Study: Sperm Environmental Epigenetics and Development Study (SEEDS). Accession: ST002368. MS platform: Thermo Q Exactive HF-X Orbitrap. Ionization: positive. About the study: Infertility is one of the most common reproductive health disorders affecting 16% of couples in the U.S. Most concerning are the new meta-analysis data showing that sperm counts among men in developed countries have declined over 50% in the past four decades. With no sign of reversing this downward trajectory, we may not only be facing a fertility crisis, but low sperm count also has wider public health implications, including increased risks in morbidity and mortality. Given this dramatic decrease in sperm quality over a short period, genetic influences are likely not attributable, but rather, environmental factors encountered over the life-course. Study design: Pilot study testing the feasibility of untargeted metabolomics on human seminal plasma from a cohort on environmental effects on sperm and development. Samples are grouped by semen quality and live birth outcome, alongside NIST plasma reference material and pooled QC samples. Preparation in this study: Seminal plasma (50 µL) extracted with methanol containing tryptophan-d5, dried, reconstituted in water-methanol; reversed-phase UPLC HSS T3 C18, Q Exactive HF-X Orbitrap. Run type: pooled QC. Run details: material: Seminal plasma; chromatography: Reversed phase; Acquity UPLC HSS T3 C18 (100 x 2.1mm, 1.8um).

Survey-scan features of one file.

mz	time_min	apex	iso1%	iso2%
786.3814	4.94	2.2e6	-	-
432.2091	4.94	2.2e6	-	-
786.1808	4.94	2.1e6	-	-
248.1767	4.94	2.1e6	-	-
247.1673	4.94	1.8e6	-	-
655.4855	4.94	1.7e6	-	-
209.0785	4.94	1.2e6	-	-
173.0289	4.97	1.4e7	-	-
136.0758	4.97	5.3e6	-	-
248.1741	4.97	2.4e6	-	-
182.0801	4.97	2.1e6	-	-
91.0543	4.97	1.4e6	-	-
268.2143	4.97	1.4e6	-	-
134.9965	4.99	1.3e7	-	-
690.6681	4.99	1.1e7	-	-
828.6006	4.99	1.1e7	-	-
828.3999	4.99	9.9e6	-	-
828.8009	4.99	9.5e6	-	-
690.5007	4.99	8.1e6	87	-
829.0015	4.99	5.5e6	-	-
691.0020	4.99	4.9e6	-	-
828.1998	4.99	4.4e6	-	-
631.7982	4.99	2.2e6	-	-
690.3330	5.02	4.4e6	-	-
592.0018	5.02	3.0e6	-	-
137.0577	5.02	1.7e6	-	-
555.0302	5.02	1.1e6	-	-
523.2501	5.04	4.8e6	-	-
195.0629	5.04	1.1e6	-	-
181.0721	5.07	2.6e7	-	-
471.9995	5.07	1.7e7	-	-
471.7488	5.07	1.7e7	-	-
584.5042	5.07	5.3e6	-	-
584.7050	5.07	3.9e6	-	-
584.3038	5.07	2.5e6	-	-
487.2548	5.07	2.4e6	-	-
487.4219	5.07	2.3e6	-	-
584.9054	5.07	2.2e6	-	-
730.3788	5.07	1.8e6	82	-
487.0878	5.07	1.6e6	-	-
628.7218	5.09	1.3e6	-	-
166.9849	5.11	5.7e6	-	-
140.0683	5.11	4.5e6	-	-
114.0914	5.14	5.0e6	-	-
136.0734	5.14	1.9e6	-	-
643.3300	5.17	2.2e7	-	-
803.1593	5.17	2.0e7	53	-
802.9087	5.17	1.1e7	149	-
459.3794	5.17	7.0e6	-	-
459.5225	5.17	5.8e6	-	-
102.9703	5.17	4.0e6	-	-
459.2361	5.17	3.8e6	-	-
459.6657	5.17	3.2e6	-	-
71.4125	5.17	2.6e6	-	-
71.4348	5.17	2.1e6	-	-
808.6546	5.17	2.0e6	-	-
650.3180	5.17	2.0e6	-	-
650.5186	5.17	1.9e6	-	-
459.8089	5.17	1.8e6	-	-
653.7125	5.17	1.6e6	-	-
653.3117	5.17	1.5e6	-	-
650.1172	5.17	1.4e6	-	-
71.3902	5.17	1.3e6	-	-
71.4570	5.17	1.3e6	-	-
808.4039	5.17	1.3e6	136	-
491.7695	5.19	1.6e7	53	-
718.6830	5.19	3.6e6	-	-
718.5158	5.19	3.3e6	96	-
616.1577	5.19	3.0e6	-	-
719.0173	5.19	2.3e6	-	-
862.0178	5.19	2.2e6	-	-
130.1592	5.19	1.9e6	-	-
862.4187	5.19	1.8e6	-	-
663.3070	5.19	1.2e6	-	-
555.2753	5.19	1.0e6	-	-
662.3475	5.22	1.4e7	-	-
662.7487	5.22	9.5e6	-	-
662.1469	5.22	8.1e6	-	-
302.1960	5.22	6.0e6	-	-
540.2830	5.22	2.5e6	-	-
690.8318	5.22	2.2e6	-	-
828.7970	5.22	2.2e6	-	-
690.6651	5.22	2.0e6	62	-
551.0685	5.22	1.4e6	-	-
380.5435	5.22	1.2e6	-	-
550.8685	5.22	8.2e5	-	-
149.0122	5.24	2.5e7	-	-
828.5968	5.24	1.8e6	-	-
829.1976	5.24	1.4e6	-	-
828.3966	5.24	1.2e6	-	-
870.0941	5.26	2.0e7	140	-
778.3975	5.26	1.4e7	-	-
778.7984	5.26	1.3e7	-	-
656.8206	5.26	8.3e6	-	-
778.9992	5.26	6.4e6	-	-
749.8368	5.26	3.0e6	-	-
536.1061	5.29	1.5e7	-	-
535.9390	5.29	1.5e7	54	-
535.7721	5.29	8.6e6	97	-
643.5270	5.29	7.3e6	-	-
